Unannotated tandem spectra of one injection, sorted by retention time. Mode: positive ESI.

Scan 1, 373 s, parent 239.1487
84.0040 (4)
89.1111 (100)
104.9290 (6)
106.9421 (9)
113.0360 (6)
119.1000 (12)
133.1060 (48)
147.0411 (4)
155.9080 (5)
160.9100 (4)
179.1220 (12)
180.0690 (4)
181.1300 (5)
221.1250 (9)

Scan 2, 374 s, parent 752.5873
184.1340 (16)
227.1420 (100)
259.2270 (5)
402.2831 (20)
412.8750 (8)
478.9380 (6)
481.4080 (11)
616.8700 (4)
702.4610 (4)

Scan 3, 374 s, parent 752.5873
227.2700 (100)
384.1110 (12)
430.7531 (7)
507.4970 (8)
548.8301 (22)
583.5830 (13)
616.6260 (28)
616.9960 (26)
684.7820 (31)
691.4081 (15)
699.9970 (10)
706.8020 (21)
735.5090 (13)
743.4620 (12)

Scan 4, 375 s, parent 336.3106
89.0611 (21)
90.8711 (8)
132.8840 (4)
146.1890 (4)
151.0820 (100)
154.8720 (5)
158.9600 (9)
171.1870 (3)
213.0811 (12)
227.1650 (5)
249.9350 (7)
279.9310 (4)
319.2790 (5)

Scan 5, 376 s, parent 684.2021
148.9480 (15)
225.0100 (33)
244.8610 (13)
280.9720 (16)
285.2641 (17)
295.0851 (22)
341.0560 (57)
355.0870 (47)
359.0040 (49)
370.4420 (13)
373.3040 (14)
400.9101 (27)
418.9380 (17)
429.0360 (100)

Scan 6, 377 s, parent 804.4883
313.2641 (8)
373.1540 (15)
520.4460 (6)
532.7120 (9)
645.4180 (8)
668.8910 (22)
670.6960 (8)
683.4141 (20)
701.4410 (9)
736.7190 (59)
745.3610 (6)
760.6470 (7)
774.4120 (8)
787.4380 (100)

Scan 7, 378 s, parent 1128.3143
221.1260 (36)
224.9561 (26)
340.9250 (20)
343.3571 (13)
354.8960 (100)
355.3310 (13)
356.0750 (38)
358.9700 (18)
416.9581 (15)
429.3330 (15)
429.9630 (45)
484.8281 (13)
625.6500 (15)
941.1360 (15)

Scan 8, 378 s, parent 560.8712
220.9111 (56)
222.1631 (10)
228.0070 (6)
288.7530 (50)
289.0760 (100)
346.9160 (7)
356.9690 (6)
357.3360 (7)
378.7120 (14)
408.1290 (8)
424.7480 (27)
441.3760 (8)

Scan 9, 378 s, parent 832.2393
250.9210 (7)
267.1440 (17)
268.8741 (9)
281.0461 (31)
341.0090 (7)
355.1071 (100)
429.0400 (13)
429.8191 (7)
502.9531 (8)
661.4070 (7)
763.7930 (8)
764.7300 (12)
786.0640 (9)
815.4790 (29)

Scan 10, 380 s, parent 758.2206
264.9871 (12)
281.0750 (100)
299.0001 (15)
326.7890 (7)
340.8730 (20)
341.2460 (11)
355.0330 (9)
415.0130 (27)
429.0970 (42)
503.1010 (48)
573.6070 (10)
621.7160 (7)
689.8890 (11)
690.6790 (16)

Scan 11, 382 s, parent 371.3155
70.0310 (2)
70.9620 (10)
83.0790 (2)
111.0201 (48)
129.0321 (100)
147.0570 (40)
148.9721 (2)
220.8670 (2)
241.2740 (4)
242.8250 (2)
259.3020 (5)
268.1481 (2)
281.0090 (2)
355.2260 (4)

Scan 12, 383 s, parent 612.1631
89.0401 (3)
223.0060 (24)
268.7720 (7)
281.1200 (19)
285.0510 (8)
296.9900 (9)
299.0880 (55)
355.1030 (100)
363.2680 (3)
371.1580 (24)
505.0970 (3)
577.0080 (3)
593.9781 (6)
595.3470 (8)

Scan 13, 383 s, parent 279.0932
57.0570 (21)
148.9130 (100)
165.0721 (62)
166.9740 (57)
170.9001 (17)
195.0521 (59)
201.0721 (23)
207.1270 (13)
219.2570 (36)
222.9470 (62)
223.2570 (22)
232.9570 (25)
251.0451 (94)
262.2670 (18)

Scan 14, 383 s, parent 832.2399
248.9120 (10)
250.9711 (10)
266.9810 (10)
281.0400 (18)
341.0400 (21)
355.0750 (100)
355.8520 (10)
503.0340 (10)
695.8130 (20)
764.5201 (18)
774.4041 (17)
774.7240 (26)
794.9920 (10)
815.4020 (13)

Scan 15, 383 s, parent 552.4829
73.0240 (8)
89.0490 (37)
133.0910 (27)
151.0210 (4)
177.0190 (13)
221.0030 (9)
283.2560 (19)
354.9601 (7)
385.3160 (4)
485.3670 (3)
533.9930 (4)
535.5081 (100)
535.9941 (14)
537.3831 (3)

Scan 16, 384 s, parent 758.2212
264.9490 (13)
281.0091 (100)
324.9221 (12)
341.1080 (24)
415.0110 (28)
429.0991 (64)
498.8700 (11)
503.1470 (48)
573.6130 (9)
622.6721 (15)
689.7101 (12)
711.7650 (8)
739.6000 (7)
740.5440 (10)

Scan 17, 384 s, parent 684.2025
133.1051 (10)
149.0810 (19)
167.0251 (12)
220.9480 (19)
284.9010 (10)
299.2940 (10)
341.1320 (21)
344.1920 (10)
354.9950 (60)
358.9750 (54)
429.2080 (100)
430.1000 (12)
449.3120 (10)
667.4711 (18)

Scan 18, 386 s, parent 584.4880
89.0600 (29)
133.1031 (63)
255.1060 (14)
312.7570 (13)
314.0350 (13)
315.1410 (51)
322.9180 (11)
327.0861 (12)
441.2970 (100)
448.7640 (19)
463.1830 (16)
489.2920 (11)
490.9071 (10)
566.2540 (11)

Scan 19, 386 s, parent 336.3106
89.0110 (34)
103.0050 (7)
107.0540 (5)
133.0580 (19)
149.1240 (6)
151.0471 (100)
191.0760 (7)
227.0380 (5)
243.1150 (5)
319.1870 (9)

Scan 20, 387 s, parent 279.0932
57.0100 (15)
81.0301 (18)
87.0290 (15)
96.9831 (19)
149.0690 (45)
164.8670 (30)
189.0660 (13)
191.1110 (15)
194.9910 (58)
200.8990 (17)
218.9950 (95)
223.0370 (100)
233.2640 (30)
251.0670 (34)

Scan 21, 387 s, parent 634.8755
105.1390 (6)
158.9100 (25)
174.9600 (7)
227.0030 (100)
293.9940 (7)
294.7890 (10)
362.8450 (31)
378.2080 (8)
419.2151 (9)
428.9130 (11)
430.9060 (15)
431.2340 (8)
504.9080 (6)
601.4600 (8)

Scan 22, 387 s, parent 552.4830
89.0750 (25)
133.0310 (25)
177.0280 (15)
220.9310 (3)
239.2451 (3)
253.3000 (3)
283.2100 (22)
341.1721 (3)
358.9700 (5)
385.3940 (6)
439.9790 (3)
447.7610 (4)
535.4951 (100)
536.0840 (9)

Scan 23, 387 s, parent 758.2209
249.1050 (7)
264.9790 (6)
281.0810 (100)
298.9400 (7)
341.0470 (25)
354.8711 (5)
414.9991 (10)
429.0570 (32)
503.0100 (24)
503.3440 (11)
573.3480 (7)
689.7231 (11)
711.8550 (7)
741.1520 (5)

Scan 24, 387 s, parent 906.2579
149.0670 (19)
221.1780 (64)
223.0680 (14)
226.8890 (21)
280.9770 (27)
285.0080 (23)
290.7761 (15)
299.0950 (19)
355.0440 (100)
358.9110 (29)
415.2520 (23)
429.0090 (21)
430.7630 (16)
502.9410 (15)

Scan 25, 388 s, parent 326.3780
100.0630 (3)
100.8560 (4)
121.0320 (6)
122.8720 (10)
173.0891 (3)
183.0641 (20)
206.1330 (3)
221.2350 (4)
224.1310 (6)
251.9780 (7)
269.2350 (5)
284.7910 (18)
285.1950 (8)
326.3800 (100)

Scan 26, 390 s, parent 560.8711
220.7941 (31)
221.2531 (3)
262.7470 (3)
288.8860 (100)
295.2130 (5)
328.9270 (3)
357.0120 (16)
378.7370 (5)
418.8010 (5)
424.8170 (9)
425.2040 (4)
435.2370 (5)
464.2210 (4)
543.4780 (3)

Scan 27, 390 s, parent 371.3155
71.0610 (13)
72.9560 (3)
90.9071 (4)
101.1190 (29)
111.0010 (83)
129.0421 (100)
146.9920 (47)
157.0090 (3)
181.1480 (3)
268.1530 (3)
280.1260 (4)
328.3150 (3)
353.1581 (4)
355.0580 (8)

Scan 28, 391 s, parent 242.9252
73.0100 (16)
84.8740 (21)
106.8880 (100)
141.8590 (14)
159.0680 (18)
159.8660 (19)
174.9041 (43)
182.9340 (16)
184.2250 (18)
201.1650 (63)
207.9150 (19)
215.1330 (37)
226.1410 (15)

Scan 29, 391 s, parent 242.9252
106.9551 (23)
144.9260 (1)
165.9670 (1)
174.8880 (100)
183.0310 (7)
191.8981 (1)
197.1011 (4)
200.1421 (1)
201.0820 (6)
201.9680 (6)
208.0730 (1)
215.0710 (5)
225.2580 (10)
226.1561 (6)

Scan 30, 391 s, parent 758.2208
183.9430 (23)
221.1921 (28)
226.8470 (17)
280.9160 (32)
299.0650 (100)
350.9160 (19)
355.1960 (25)
359.1530 (41)
369.1800 (21)
414.8800 (56)
429.0511 (52)
429.4101 (22)
503.0650 (59)
740.4971 (19)

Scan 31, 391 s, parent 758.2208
264.8580 (10)
281.0840 (100)
298.9571 (9)
324.9710 (9)
340.9470 (31)
354.9760 (12)
362.7780 (8)
429.0790 (46)
499.0020 (9)
503.1030 (38)
622.7330 (9)
689.7160 (21)
690.0250 (14)
690.8710 (18)

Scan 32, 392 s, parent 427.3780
70.9921 (100)
84.9970 (21)
110.8770 (40)
138.9970 (33)
185.1670 (45)
242.8780 (15)
254.8600 (26)
269.2910 (82)
328.8440 (57)
404.9250 (19)

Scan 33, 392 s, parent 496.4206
89.0530 (16)
105.1260 (7)
128.0230 (5)
133.0430 (24)
195.0610 (8)
225.0210 (26)
227.2150 (9)
283.1250 (100)
292.9590 (5)
298.2780 (4)
424.4700 (12)
455.4840 (6)
462.1690 (6)

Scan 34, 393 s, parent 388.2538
89.0640 (27)
101.1280 (17)
111.0740 (78)
129.1490 (100)
133.0170 (42)
140.0710 (7)
147.1141 (58)
159.0890 (9)
177.0191 (12)
258.9940 (34)
369.2880 (10)
371.1410 (98)

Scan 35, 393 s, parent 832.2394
267.0650 (28)
281.0051 (25)
355.0180 (100)
355.4391 (10)
415.1591 (11)
429.1660 (10)
503.0070 (9)
763.7950 (11)
774.7031 (14)
786.0470 (7)
797.6810 (7)
808.4340 (7)
809.0750 (8)
815.5710 (39)

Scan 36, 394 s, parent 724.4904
121.0911 (13)
129.9380 (12)
254.9850 (9)
384.6940 (37)
452.9150 (22)
468.3550 (6)
473.7290 (7)
503.8000 (15)
520.5010 (10)
537.2660 (16)
588.7150 (15)
595.4570 (100)
595.8010 (36)
618.3560 (9)

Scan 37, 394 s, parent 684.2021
277.0740 (8)
283.0701 (19)
284.9930 (20)
288.7480 (8)
335.0290 (6)
340.9280 (6)
344.8500 (21)
355.0560 (49)
358.8720 (28)
400.8950 (9)
411.7591 (7)
429.0201 (100)
429.3350 (4)
667.5230 (12)

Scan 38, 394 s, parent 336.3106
89.0450 (40)
90.9470 (41)
107.1031 (23)
126.8670 (5)
133.0440 (9)
146.9620 (6)
151.1300 (100)
203.0640 (9)
268.9230 (7)
294.8100 (12)
318.9420 (12)
320.1840 (16)

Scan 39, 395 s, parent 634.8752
87.0640 (7)
158.8660 (26)
159.1950 (7)
226.9900 (100)
252.9330 (7)
294.8370 (12)
362.7050 (24)
363.0100 (9)
430.7820 (12)
440.8670 (4)
499.7850 (4)
563.8940 (7)
564.4630 (8)
619.7170 (5)

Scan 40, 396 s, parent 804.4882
593.4300 (11)
597.6040 (8)
600.8141 (19)
639.1810 (9)
655.3250 (9)
661.5810 (19)
668.7160 (22)
683.4430 (20)
720.7580 (8)
736.8130 (40)
743.1380 (10)
758.8160 (11)
786.3710 (9)
787.4641 (100)

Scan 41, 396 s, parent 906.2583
221.0600 (38)
227.0290 (28)
281.0261 (16)
298.9780 (23)
309.7720 (22)
340.9311 (24)
354.9801 (71)
358.9980 (79)
409.0030 (19)
418.9500 (33)
429.0500 (100)
430.7870 (20)
498.5000 (18)
821.3360 (18)

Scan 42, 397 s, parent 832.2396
184.0780 (15)
252.2370 (11)
268.9940 (19)
280.9110 (16)
288.9370 (14)
298.9930 (59)
355.1241 (100)
358.8620 (25)
446.7601 (14)
518.3751 (13)
620.5300 (34)
687.6740 (11)
689.7200 (20)
768.4880 (15)

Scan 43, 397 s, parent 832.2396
267.0651 (13)
281.0680 (18)
355.0630 (100)
355.8010 (6)
414.7731 (6)
429.1430 (7)
503.3500 (7)
633.4261 (6)
647.5860 (5)
695.8350 (9)
763.6281 (20)
764.6531 (8)
785.9750 (7)
815.5810 (15)

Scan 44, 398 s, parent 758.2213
256.7711 (5)
265.0150 (7)
281.1430 (100)
341.0310 (26)
415.0210 (11)
429.0780 (21)
429.4210 (11)
498.6700 (6)
503.1630 (31)
604.7831 (6)
621.9240 (5)
689.8490 (6)
690.9020 (7)
712.7891 (6)

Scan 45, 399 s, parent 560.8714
90.9190 (11)
107.1140 (4)
124.9950 (4)
158.8770 (5)
220.9950 (42)
288.9471 (100)
356.9060 (8)
377.2390 (4)
424.3550 (7)
424.9670 (23)
425.4380 (5)
481.4660 (4)
492.8040 (9)
525.6690 (7)

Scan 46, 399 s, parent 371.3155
71.0590 (8)
72.9441 (11)
101.0230 (39)
111.0061 (88)
129.0361 (100)
147.0280 (54)
209.2211 (6)
241.0331 (4)
258.7120 (3)
268.2531 (11)
284.8761 (8)
286.7100 (4)
311.3360 (3)
354.9100 (11)

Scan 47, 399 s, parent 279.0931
87.0770 (12)
90.8750 (12)
98.8690 (13)
149.0110 (49)
164.8140 (20)
167.0681 (39)
181.1930 (10)
195.1760 (18)
201.0120 (14)
219.0420 (94)
222.8970 (47)
223.2270 (30)
233.1021 (14)
251.1400 (100)

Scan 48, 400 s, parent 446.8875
87.0690 (10)
106.9270 (35)
146.9350 (7)
149.1240 (13)
166.9550 (7)
175.1320 (11)
226.8541 (10)
242.9280 (100)
289.2460 (7)
299.3420 (7)
356.7250 (7)
365.3090 (9)
400.9830 (8)
429.3011 (9)

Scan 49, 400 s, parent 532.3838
165.0381 (28)
221.1641 (12)
249.0600 (9)
258.9970 (9)
271.0780 (7)
277.1651 (8)
328.8210 (20)
387.1070 (13)
396.8460 (10)
397.2150 (7)
403.3470 (10)
464.9670 (24)
471.6860 (9)
515.3840 (100)

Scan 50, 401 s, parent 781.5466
121.0200 (3)
123.1560 (3)
184.1041 (29)
185.0010 (3)
186.0621 (4)
199.1720 (3)
226.9880 (3)
243.1010 (3)
288.9230 (4)
306.9390 (4)
337.3511 (4)
350.0650 (2)
597.5551 (100)
598.3030 (2)

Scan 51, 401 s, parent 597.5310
78.9530 (24)
83.0810 (19)
93.0670 (80)
93.9810 (18)
95.0830 (100)
105.0970 (43)
119.1510 (41)
121.1231 (53)
123.0531 (29)
133.1471 (23)
137.1290 (32)
147.0000 (28)
149.0241 (22)
161.0640 (20)

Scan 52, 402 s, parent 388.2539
89.0160 (40)
101.0630 (23)
110.9850 (47)
129.0441 (100)
133.1060 (34)
146.9401 (39)
177.0840 (8)
222.9530 (7)
252.9700 (6)
259.1400 (31)
320.8050 (7)
353.1410 (6)
371.2991 (76)
372.2881 (5)

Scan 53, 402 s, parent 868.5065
135.1651 (4)
147.0010 (16)
184.0640 (5)
482.9240 (4)
595.6810 (10)
617.4620 (72)
741.1110 (6)
741.5750 (63)
757.5330 (5)
771.6110 (4)
800.4011 (59)
800.7151 (100)
801.3250 (9)
801.9530 (4)

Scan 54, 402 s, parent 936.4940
146.9700 (20)
244.0520 (6)
325.1240 (8)
360.8360 (7)
363.9720 (7)
500.4650 (8)
617.4250 (56)
617.8170 (21)
739.6550 (10)
741.4860 (50)
741.9000 (8)
800.4360 (61)
800.7371 (100)
801.5340 (29)

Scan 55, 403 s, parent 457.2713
262.8251 (58)
320.9500 (100)
388.9160 (91)
415.2910 (27)

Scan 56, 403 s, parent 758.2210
220.9950 (16)
224.8800 (15)
281.1530 (78)
294.8161 (16)
298.9990 (81)
344.9671 (13)
345.7280 (16)
354.8170 (15)
355.1290 (48)
358.8740 (30)
415.0160 (27)
429.1690 (46)
503.1170 (100)
741.4460 (18)

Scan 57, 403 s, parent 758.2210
248.9721 (8)
281.0910 (100)
299.0600 (6)
324.9850 (11)
341.0341 (14)
355.0190 (9)
415.0770 (16)
428.8951 (47)
429.2620 (8)
503.0710 (73)
503.4730 (6)
633.4790 (5)
634.4960 (35)
689.6120 (10)

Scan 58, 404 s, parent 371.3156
72.9330 (1)
90.9730 (2)
101.0931 (23)
111.0660 (35)
123.0270 (4)
129.0170 (100)
147.1190 (32)
234.9940 (1)
241.0530 (4)
244.1990 (1)
268.0620 (3)
269.0560 (4)
303.2620 (2)
355.1031 (11)

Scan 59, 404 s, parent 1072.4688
226.9110 (6)
532.7990 (5)
617.4590 (49)
618.5790 (11)
741.0350 (8)
741.3860 (29)
742.4990 (7)
766.3590 (8)
778.5390 (7)
800.5010 (100)
800.9660 (27)
802.7380 (9)
803.5100 (6)
920.7751 (6)

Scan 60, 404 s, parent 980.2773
220.9180 (17)
225.0580 (20)
281.0200 (28)
295.0251 (33)
298.9950 (100)
342.9561 (19)
355.0880 (36)
415.0531 (24)
429.0140 (23)
503.1630 (31)
617.5050 (25)
708.6770 (34)
742.7531 (17)
802.3511 (17)

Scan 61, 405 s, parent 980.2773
281.1251 (21)
341.0970 (47)
355.2180 (29)
414.9600 (20)
429.0360 (68)
503.1790 (45)
800.6220 (100)
801.4451 (22)
817.4040 (20)
868.5331 (33)
912.6021 (16)
936.6190 (25)
954.4380 (20)
963.6371 (18)

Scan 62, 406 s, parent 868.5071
119.0251 (1)
146.9860 (12)
205.9580 (1)
595.2990 (3)
595.6000 (6)
617.4730 (45)
617.9630 (1)
618.6301 (1)
741.5610 (32)
742.7220 (1)
800.5840 (100)
801.3140 (1)
801.7581 (7)

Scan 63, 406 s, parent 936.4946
146.9191 (9)
225.1020 (1)
500.0431 (1)
595.5181 (6)
617.5640 (45)
618.4160 (2)
618.8140 (2)
741.4620 (39)
741.9300 (2)
742.6230 (4)
800.2111 (4)
800.6321 (100)
801.5890 (17)

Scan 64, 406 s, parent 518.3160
104.1021 (43)
105.0321 (4)
184.0450 (100)
184.8270 (2)
185.1360 (7)
335.3060 (4)
500.5340 (15)

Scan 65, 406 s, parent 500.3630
78.9750 (63)
80.9300 (53)
86.9230 (30)
162.9280 (100)
181.0060 (31)
184.1220 (38)
441.4111 (93)

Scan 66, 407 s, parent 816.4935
162.9730 (23)
498.3400 (1)
519.9380 (2)
595.5550 (4)
633.4880 (6)
757.4720 (100)
758.4290 (1)
758.7580 (3)

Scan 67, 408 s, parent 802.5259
110.1440 (4)
146.9891 (36)
147.9400 (6)
523.5780 (4)
595.4401 (5)
597.5140 (35)
617.4230 (10)
618.5540 (34)
619.4711 (93)
619.8390 (22)
742.4041 (15)
743.5440 (100)
744.3041 (5)
800.6221 (7)

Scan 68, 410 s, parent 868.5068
147.0290 (6)
463.1670 (1)
595.3490 (5)
617.1700 (2)
617.5270 (35)
618.2070 (2)
618.5670 (2)
741.4791 (29)
741.8720 (1)
799.6631 (1)
800.1700 (4)
800.6180 (100)
801.5220 (7)

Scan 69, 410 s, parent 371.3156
71.0090 (18)
73.0110 (3)
89.0480 (3)
91.0620 (6)
101.0561 (22)
111.0591 (57)
128.9961 (100)
147.0450 (90)
234.8140 (3)
259.0060 (4)
259.3231 (5)
284.9680 (8)
353.4090 (3)
355.0351 (11)

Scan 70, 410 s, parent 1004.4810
147.0880 (13)
564.7300 (2)
595.2260 (3)
617.5420 (38)
618.4641 (7)
741.5530 (29)
742.3350 (2)
800.3040 (4)
800.6061 (100)
800.9611 (4)
801.5231 (10)
801.9190 (2)
868.4911 (7)
936.3450 (2)

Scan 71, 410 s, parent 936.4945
94.9390 (2)
146.9570 (10)
177.1430 (3)
226.7950 (2)
463.1300 (4)
500.4530 (2)
595.4150 (10)
595.8240 (3)
617.5081 (45)
618.5240 (3)
741.5421 (28)
800.2540 (3)
800.5920 (100)
801.6080 (8)

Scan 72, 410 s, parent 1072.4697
392.8450 (7)
463.2610 (5)
595.4680 (12)
617.3450 (16)
617.6500 (19)
741.5220 (48)
743.3170 (3)
800.3331 (14)
800.6550 (100)
801.0390 (13)
802.7090 (4)
817.3420 (6)
845.6400 (5)
1004.3641 (4)

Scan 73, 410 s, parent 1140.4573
186.9621 (4)
617.5680 (34)
677.2660 (4)
741.5530 (36)
759.9770 (5)
800.6030 (100)
801.1561 (14)
801.7421 (4)
817.8960 (4)
868.6160 (9)
869.7950 (4)
890.1950 (4)
936.6310 (4)
1122.6090 (4)

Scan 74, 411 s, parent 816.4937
162.8241 (32)
226.9770 (4)
385.1860 (4)
454.9990 (4)
511.6640 (3)
581.7990 (5)
633.3781 (20)
756.7350 (3)
757.1700 (4)
757.5490 (100)
758.5150 (16)
758.8650 (4)
789.9490 (5)
801.2261 (4)

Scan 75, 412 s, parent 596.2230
149.0081 (13)
221.2661 (6)
223.1240 (21)
281.0710 (47)
297.1180 (10)
299.0870 (100)
344.8280 (9)
355.0760 (46)
355.7590 (6)
358.9620 (16)
371.0970 (27)
415.1610 (29)
503.1400 (19)
519.0781 (21)

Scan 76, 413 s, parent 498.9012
90.9360 (25)
159.0130 (36)
167.0961 (2)
226.9561 (100)
266.9960 (2)
294.8781 (18)
304.9760 (4)
316.9320 (3)
341.9651 (5)
363.1160 (6)
364.2060 (2)
399.1360 (3)
430.9631 (2)
482.4180 (4)

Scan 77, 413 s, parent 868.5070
146.9751 (15)
161.1770 (1)
460.7150 (2)
463.2320 (2)
575.0870 (2)
595.8141 (4)
617.5090 (40)
662.7300 (2)
741.6411 (17)
800.2430 (2)
800.5690 (100)
800.9120 (11)
801.3781 (4)
804.3410 (2)

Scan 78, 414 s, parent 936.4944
133.1751 (4)
146.9030 (7)
227.1731 (3)
496.7440 (3)
528.3000 (3)
595.5350 (4)
617.4581 (32)
617.8420 (5)
618.5980 (2)
741.4700 (26)
741.9040 (5)
800.6130 (100)
801.3430 (5)
920.0810 (3)

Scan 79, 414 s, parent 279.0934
58.9950 (6)
91.0940 (15)
148.9591 (95)
165.0071 (24)
167.1440 (26)
195.1281 (23)
201.1340 (12)
219.0051 (100)
221.0060 (7)
223.0500 (68)
233.0670 (31)
250.0010 (7)
251.0560 (83)
261.0871 (9)

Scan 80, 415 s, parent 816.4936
162.8210 (45)
220.9430 (5)
282.9390 (4)
327.2540 (8)
390.7920 (6)
479.1671 (4)
486.8180 (6)
556.5750 (10)
595.6080 (7)
620.5290 (4)
633.5700 (9)
634.4600 (4)
757.5360 (100)
758.0690 (24)

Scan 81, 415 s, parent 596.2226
149.0180 (17)
221.0710 (5)
223.0530 (13)
281.0141 (50)
299.0040 (100)
341.0131 (7)
345.0251 (7)
355.0790 (32)
359.0370 (12)
371.1010 (16)
415.0290 (35)
429.0390 (7)
503.0630 (50)
519.1760 (18)

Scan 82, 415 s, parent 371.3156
70.9640 (15)
101.0780 (23)
111.0400 (65)
129.1001 (100)
147.0820 (58)
259.1080 (7)
272.2690 (2)
285.2410 (5)
293.2030 (2)
303.3040 (3)
320.9390 (3)
331.0330 (3)
353.1730 (11)
355.1060 (6)

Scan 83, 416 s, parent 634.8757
90.9880 (11)
158.9170 (19)
199.0430 (6)
226.8990 (100)
291.0290 (6)
295.0571 (13)
326.9741 (5)
361.2030 (7)
362.8870 (32)
426.0650 (15)
430.7840 (19)
431.2700 (9)
463.4490 (6)

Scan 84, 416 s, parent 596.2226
147.0984 (5)
147.1050 (10)
147.1122 (9)
147.1191 (5)
223.0632 (6)
281.0513 (20)
299.0613 (100)
355.0698 (16)
359.0285 (9)
371.1008 (41)
415.0361 (26)
445.1199 (6)
503.1069 (83)
519.1379 (49)

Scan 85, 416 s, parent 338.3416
69.0020 (22)
71.0771 (15)
83.0460 (27)
85.0820 (13)
95.0880 (31)
97.0940 (41)
100.0720 (26)
109.1190 (15)
110.9250 (13)
135.1560 (20)
149.1011 (28)
163.0420 (14)
303.3350 (46)
321.2800 (100)

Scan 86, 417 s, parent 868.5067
135.0630 (3)
147.0110 (6)
226.8940 (2)
449.2501 (2)
617.2291 (4)
617.5300 (34)
741.4761 (40)
800.2241 (4)
800.5690 (100)
800.9100 (9)
801.4040 (3)
802.0030 (2)
808.5470 (1)
851.5740 (1)

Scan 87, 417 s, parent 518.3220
104.1790 (54)
125.0230 (4)
136.1131 (4)
184.0200 (100)
184.4250 (20)

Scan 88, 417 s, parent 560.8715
91.0560 (9)
131.0110 (2)
218.9080 (3)
221.0530 (19)
242.8630 (2)
244.9040 (3)
288.9450 (100)
305.1660 (3)
357.0130 (16)
383.8750 (2)
410.9220 (5)
424.9861 (13)
501.0990 (3)
543.3110 (2)

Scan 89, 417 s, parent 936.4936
105.0060 (11)
146.9470 (21)
219.2281 (8)
283.1140 (8)
386.8540 (8)
595.3270 (25)
617.4720 (46)
619.5070 (8)
740.0040 (10)
741.6010 (42)
800.5110 (100)
800.8890 (7)
801.2560 (25)
868.3970 (12)

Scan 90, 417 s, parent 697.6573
158.8891 (10)
224.9930 (16)
288.7970 (9)
360.0800 (19)
360.3940 (100)
361.0630 (8)
371.0560 (7)
424.2630 (7)
425.1110 (10)
425.7900 (6)
429.1270 (20)
440.0730 (10)
443.9160 (9)
680.6610 (8)

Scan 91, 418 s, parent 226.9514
85.0151 (11)
90.8651 (100)
125.8680 (6)
158.9361 (16)
162.9780 (2)
165.2151 (1)
170.9041 (1)
192.0700 (1)
208.9940 (3)

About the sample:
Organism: Komagataella phaffii
Instrument: Orbitrap ID-X
Sample: material: yeast cells; method: reverse phase, positive mode, MSn (MS3) on Orbitrap ID-X
Study: Komagataella phaffii lipids RP IDX
Keywords: yeast, RP, lipids
Accession: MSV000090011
